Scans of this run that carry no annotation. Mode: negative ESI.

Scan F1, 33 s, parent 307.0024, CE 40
101.012,9.3
117.036,63.8
120.991,49.4
146.143,6.7
157.012,6.8
164.840,15.1
179.936,10.5
190.188,9.6
190.988,77.4
192.001,49.2
218.079,7.5
218.990,100.0
231.210,9.3
233.786,6.7
236.093,8.4
239.218,11.7
242.152,11.1
243.723,56.3
251.784,17.8
254.051,10.9
257.884,13.5
261.132,9.4
272.226,13.4
272.696,6.7
275.725,42.2
277.975,7.5
289.044,7.6
304.944,9.2

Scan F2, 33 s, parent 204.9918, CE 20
101.037,91.1
104.992,51.8
105.921,29.6
106.900,44.4
109.129,89.6
125.870,33.3
127.008,18.6
133.053,33.7
135.159,18.8
136.155,33.3
157.086,27.2
161.120,100.0
166.123,22.2
167.200,37.0
169.918,29.7
174.126,18.5
182.069,22.2
187.980,85.7
188.242,56.0
198.070,51.8
199.202,70.4
200.820,25.9
201.829,18.5

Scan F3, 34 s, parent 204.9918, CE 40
104.964,38.6
108.875,26.1
109.086,34.4
111.044,21.4
114.127,37.2
114.928,25.7
118.103,30.0
119.159,22.4
125.905,30.0
127.919,44.5
133.865,51.5
138.028,100.0
155.053,30.0
158.877,25.8
158.940,42.9
162.855,30.1
163.054,25.7
168.119,30.4
173.961,38.6
174.889,68.8
179.084,21.4
184.876,62.6
187.914,25.7
188.916,31.1
193.788,64.4
202.028,22.9

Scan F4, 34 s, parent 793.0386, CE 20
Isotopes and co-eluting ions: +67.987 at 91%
113.032,16.5
175.014,99.2
197.001,42.8
242.988,86.1
288.040,52.5
298.209,78.3
345.988,17.7
401.021,28.9
452.997,37.2
455.999,17.3
493.022,38.7
504.971,75.4
507.029,68.2
508.987,40.5
523.410,30.4
529.041,27.3
537.091,54.1
539.025,22.6
546.744,32.6
566.117,100.0
588.147,20.9
618.957,48.6
631.013,71.4
645.037,37.9
648.983,38.9
662.986,50.8
775.001,21.9
793.045,29.9

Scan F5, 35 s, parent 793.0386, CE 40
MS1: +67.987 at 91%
107.905,12.5
120.990,79.9
125.972,9.2
130.055,8.6
166.879,23.0
166.995,84.6
200.998,58.5
276.994,28.7
288.986,51.6
316.941,19.0
326.986,56.8
361.021,37.9
374.974,23.3
408.008,39.7
447.128,24.8
461.032,100.0
470.994,20.1
471.980,23.0
479.000,18.1
511.562,19.1
525.452,10.8
528.004,68.9
548.969,34.2
549.005,23.4
612.976,8.6
668.080,13.4
693.028,47.4
732.710,20.9

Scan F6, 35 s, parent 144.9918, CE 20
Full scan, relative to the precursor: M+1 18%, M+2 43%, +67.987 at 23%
103.106,31.4
105.976,56.6
110.076,44.6
121.015,44.6
124.160,31.4
124.889,37.7
126.128,65.2
126.984,50.2
127.120,64.2
136.058,63.3
140.002,100.0
141.910,37.7
141.960,31.4

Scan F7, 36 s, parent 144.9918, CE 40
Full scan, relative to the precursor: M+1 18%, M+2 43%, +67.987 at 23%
101.955,41.1
110.039,77.8
115.903,35.2
119.004,35.2
133.146,100.0

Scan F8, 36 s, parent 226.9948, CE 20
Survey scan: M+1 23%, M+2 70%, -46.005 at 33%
102.919,19.5
103.916,25.4
107.874,8.0
109.944,47.8
113.876,10.6
113.909,13.6
117.918,16.4
125.114,22.6
143.943,8.9
144.056,18.9
156.942,12.4
166.967,10.4
167.925,13.8
170.026,7.5
173.096,8.9
173.793,19.4
179.158,13.4
184.087,100.0
184.157,31.9
185.898,10.4
189.145,13.5
193.227,10.6
204.199,10.5
205.149,12.1
209.018,13.0
223.831,10.5

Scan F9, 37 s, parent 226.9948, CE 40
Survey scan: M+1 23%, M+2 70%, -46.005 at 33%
103.955,5.6
104.114,4.4
112.891,6.2
122.092,5.6
127.012,4.4
131.012,3.7
134.119,3.3
143.889,8.1
144.154,3.7
146.171,3.1
149.884,6.2
152.014,3.5
169.180,3.1
175.800,100.0
177.927,5.0
189.825,3.1
194.985,7.5
198.927,8.1
201.145,8.4
203.058,6.3
205.064,5.0
207.867,5.6
213.844,23.7
214.266,3.7
217.797,7.5
220.223,4.0
222.973,4.4
225.154,3.1

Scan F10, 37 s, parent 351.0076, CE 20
102.095,4.6
106.067,4.6
111.001,100.0
111.025,7.4
116.897,6.5
147.012,4.9
154.992,5.3
155.898,7.6
168.886,6.9
169.827,4.6
170.921,5.7
178.921,5.7
181.003,27.6
182.989,86.3
183.023,55.5
185.065,8.0
188.806,5.7
200.053,6.6
216.988,71.2
218.161,5.5
219.772,7.2
223.021,6.9
244.980,27.6
248.310,9.9
248.974,17.2
250.958,28.2
273.736,4.6
274.951,7.6

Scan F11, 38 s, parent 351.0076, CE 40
104.992,41.8
112.853,4.9
115.027,86.1
115.058,5.0
128.994,27.1
141.877,79.1
172.196,5.0
178.990,100.0
179.024,7.2
194.766,12.1
203.004,64.5
203.058,5.1
228.818,4.6
231.998,5.9
243.160,4.5
249.764,9.2
251.724,7.6
255.211,5.5
259.018,4.6
259.752,15.3
276.002,4.5
286.261,5.4
309.366,13.6
314.147,18.1
332.313,4.9
334.137,5.6
336.764,5.8
340.860,4.6

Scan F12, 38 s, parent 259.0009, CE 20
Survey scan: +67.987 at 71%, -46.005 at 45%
105.999,23.3
112.006,10.7
115.862,16.5
117.952,24.9
125.913,8.7
130.976,10.7
136.972,11.7
142.994,100.0
149.838,20.4
155.103,94.4
156.946,12.6
160.997,11.4
179.177,12.6
183.117,15.6
183.851,15.6
184.824,15.5
185.090,15.0
196.064,10.9
197.151,11.7
200.239,16.5
207.073,11.7
218.923,8.9
227.115,8.8
230.898,11.7
238.880,67.5
239.164,16.5
249.311,11.7
253.088,13.6

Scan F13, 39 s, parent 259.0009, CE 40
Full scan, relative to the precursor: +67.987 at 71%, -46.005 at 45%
106.990,83.9
110.945,15.7
120.052,11.7
121.992,58.4
128.040,13.5
135.143,25.1
139.088,18.0
143.876,13.8
158.068,13.6
163.020,34.0
164.176,12.0
165.975,27.0
167.115,100.0
167.938,20.3
168.182,20.3
194.146,16.2
197.908,14.5
209.781,22.5
210.028,20.4
220.799,40.5
222.977,13.5
228.091,22.5
230.021,24.9
230.797,15.7
238.817,13.8
245.938,13.5
248.807,13.8
255.233,18.4

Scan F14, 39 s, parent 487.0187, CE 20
115.847,7.4
139.120,7.8
189.031,12.1
189.241,14.2
197.141,6.6
202.998,40.1
217.766,16.3
221.171,10.1
225.019,29.6
257.069,8.7
278.991,22.7
283.118,49.3
314.981,12.2
315.026,100.0
316.236,7.4
318.131,6.3
338.312,12.5
344.978,74.9
345.025,9.8
365.005,9.7
374.994,12.8
395.391,6.6
395.706,8.7
419.940,7.0
438.997,31.7
440.186,7.9
462.877,7.0
469.327,45.0

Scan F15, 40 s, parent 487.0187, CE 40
123.081,7.4
182.985,16.7
200.991,49.4
211.861,6.8
218.985,72.3
221.130,4.9
235.133,9.1
252.989,36.4
266.985,47.1
269.706,4.7
282.100,4.7
286.096,4.9
288.986,14.1
292.245,6.8
301.675,6.1
302.985,100.0
305.339,6.5
325.854,66.1
329.736,5.3
335.788,5.7
376.065,4.9
380.886,4.7
382.899,6.1
390.976,85.3
396.903,9.9
408.140,10.3
433.122,6.1
446.178,8.4

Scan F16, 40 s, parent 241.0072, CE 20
105.099,4.4
109.995,6.8
117.077,4.4
123.101,4.8
125.921,3.6
128.995,100.0
133.969,8.5
134.961,3.2
149.107,5.6
167.983,4.9
187.933,3.6
192.211,6.3
196.176,4.4
197.102,6.0
199.138,11.6
202.772,3.2
205.054,4.4
206.875,6.1
210.073,8.1
216.946,3.6
222.984,3.2
227.907,3.2
228.243,3.2

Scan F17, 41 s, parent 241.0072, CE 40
102.894,46.8
110.043,19.1
111.944,21.8
117.032,59.3
119.908,19.1
124.870,37.5
126.104,28.3
133.070,29.8
137.939,20.1
138.825,28.1
141.956,28.1
157.106,82.2
158.181,74.9
159.176,22.3
160.922,28.2
169.071,25.1
193.052,18.8
196.054,100.0
201.831,28.1
204.815,15.6
215.183,40.8
216.818,31.2
218.044,16.6
218.203,62.4
222.880,28.1
229.865,34.3
233.042,28.1
237.025,43.0

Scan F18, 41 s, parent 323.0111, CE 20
105.899,6.2
113.976,6.1
116.991,34.6
124.901,4.7
128.896,6.1
131.848,64.9
132.930,8.5
139.043,6.6
144.891,5.7
159.878,23.9
162.013,5.6
166.845,8.7
178.989,100.0
186.829,7.1
189.155,5.1
197.068,5.1
204.989,22.0
208.827,15.4
213.255,4.7
216.983,74.8
229.263,9.2
230.766,6.1
239.078,12.2
256.234,7.2
275.182,7.7
277.251,7.8
282.996,57.6
309.191,8.7

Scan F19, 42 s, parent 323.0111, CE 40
104.875,7.6
106.993,100.0
121.134,10.7
128.939,8.5
137.141,7.4
137.966,32.6
138.993,18.2
147.004,41.0
149.000,40.6
150.810,9.9
154.059,6.8
166.976,12.1
182.797,15.9
185.070,7.7
194.849,17.5
213.072,6.8
224.821,12.9
253.210,25.8
253.309,7.6
263.859,8.3
265.051,9.1
276.180,8.8
277.924,40.1
293.143,7.8
297.978,8.3
309.698,7.6
310.353,8.4
320.174,12.9

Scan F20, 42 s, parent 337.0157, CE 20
101.878,4.7
117.104,5.6
145.847,6.7
157.020,4.7
198.046,4.3
207.972,6.7
210.977,47.3
212.945,6.3
214.093,4.3
216.988,69.8
224.076,5.9
228.984,20.7
231.866,4.3
232.997,50.8
240.780,4.8
256.982,86.2
257.142,6.7
266.315,4.3
266.979,11.3
274.928,4.8
276.250,5.3
276.999,8.1
304.677,5.9
310.672,14.2
310.954,3.9
312.925,4.7
332.693,100.0
332.744,7.8

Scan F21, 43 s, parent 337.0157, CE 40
104.996,59.9
105.008,19.8
116.057,12.6
121.051,10.1
127.094,10.1
133.925,11.7
137.881,14.4
143.122,9.9
154.863,45.3
168.991,100.0
169.017,13.6
174.954,44.9
177.793,30.5
181.039,19.8
191.130,9.9
200.928,25.4
229.000,94.9
233.807,14.5
238.917,10.8
239.025,28.1
262.094,14.4
262.998,34.4
269.000,21.6
270.072,48.1
278.856,16.2
287.952,14.4
306.665,17.4
307.286,9.9

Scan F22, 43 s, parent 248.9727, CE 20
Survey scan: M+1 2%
102.940,2.0
138.866,0.7
186.990,0.7
248.972,100.0

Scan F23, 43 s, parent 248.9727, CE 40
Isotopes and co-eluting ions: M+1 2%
144.018,74.8
155.153,35.7
178.888,35.8
221.057,100.0

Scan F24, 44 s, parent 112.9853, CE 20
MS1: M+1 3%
105.099,100.0

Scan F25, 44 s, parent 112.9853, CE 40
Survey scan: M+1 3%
102.334,78.1
102.351,63.1
103.226,75.0
103.728,100.0
109.053,62.5

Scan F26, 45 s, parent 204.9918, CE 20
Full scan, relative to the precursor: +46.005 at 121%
108.951,38.5
109.118,30.8
110.934,30.8
118.902,39.3
120.145,46.2
124.032,46.5
125.087,38.5
126.972,52.3
136.143,30.8
138.952,46.5
144.177,100.0
146.840,27.3
148.196,28.6
150.076,38.5
154.927,42.3
160.019,84.6
167.799,30.8
169.003,38.5
170.821,30.8
170.871,77.1
175.934,39.3
185.856,27.0
185.889,92.5
186.819,38.5
189.031,26.9
193.952,38.6
196.902,35.0
202.197,34.6

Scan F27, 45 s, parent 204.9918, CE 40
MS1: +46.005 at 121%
102.004,49.6
121.118,26.7
133.035,23.1
133.117,34.3
138.903,23.1
142.952,81.3
143.006,22.9
144.845,26.9
145.034,19.1
149.893,64.8
150.119,38.2
152.166,34.7
158.959,19.1
164.136,36.9
174.843,26.9
177.080,38.2
182.025,19.1
186.838,53.4
186.886,30.6
192.874,34.7
195.043,100.0

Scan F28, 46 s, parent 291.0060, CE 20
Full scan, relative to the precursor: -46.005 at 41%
101.016,5.9
108.003,4.8
131.984,4.5
135.823,9.6
139.921,10.1
143.822,4.3
146.031,8.5
157.160,5.9
159.158,4.8
161.969,17.6
166.990,75.1
172.812,9.6
181.914,4.8
182.201,12.3
184.987,100.0
185.029,6.4
192.128,5.3
196.897,5.3
197.962,10.8
215.813,6.0
220.981,69.3
233.005,4.8
245.998,5.3
254.046,4.3
265.850,4.3
266.207,4.8
282.789,4.3
286.090,5.9

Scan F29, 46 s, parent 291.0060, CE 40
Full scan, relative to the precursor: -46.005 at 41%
100.873,41.7
108.057,15.9
126.886,14.5
135.861,9.4
137.000,20.1
137.114,10.8
139.847,8.7
140.185,11.1
145.011,100.0
152.007,10.8
156.991,6.5
160.829,8.8
166.796,7.2
189.882,9.4
191.160,17.8
195.116,6.7
198.883,6.7
202.994,45.5
206.915,8.8
207.090,6.5
227.950,6.6
251.217,6.5
256.267,11.0
256.767,7.3
266.951,7.3
272.708,12.5
279.234,13.9
289.340,8.0

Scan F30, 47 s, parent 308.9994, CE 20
117.854,3.1
117.922,3.4
132.129,6.9
141.166,4.8
153.021,4.0
154.979,6.7
157.915,3.8
164.902,3.7
176.188,5.6
179.820,3.4
184.201,3.4
194.893,6.0
203.132,4.7
204.987,100.0
212.099,3.4
215.882,4.4
218.886,4.7
233.743,6.5
241.736,4.4
242.228,7.5
242.981,38.9
263.328,4.0
275.782,4.0
279.077,3.7
281.137,4.7
284.130,3.4
290.091,3.4
294.269,11.0

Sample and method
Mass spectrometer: Agilent 6560 Ion Mobility
Preparation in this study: Cell lysis, methanol protein precipitation, MTBE liquid-liquid extraction with SPLASH LIPIDOMIX; hydrophobic phase analysed by reversed-phase LC-MS (Hypersil GOLD aQ) on Agilent 6560 ion mobility, negative mode.
Sample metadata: method: negative mode, DDA, reversed phase lipidomics; run type: pooled QC; chromatography: Reversed phase; Thermo Hypersil GOLD aQ (100 x 2.1mm,1.9um); material: Kidney
Dataset: Hypertonic stress promotes intracellular lipid accumulation via glutamine anaplerosis
Repository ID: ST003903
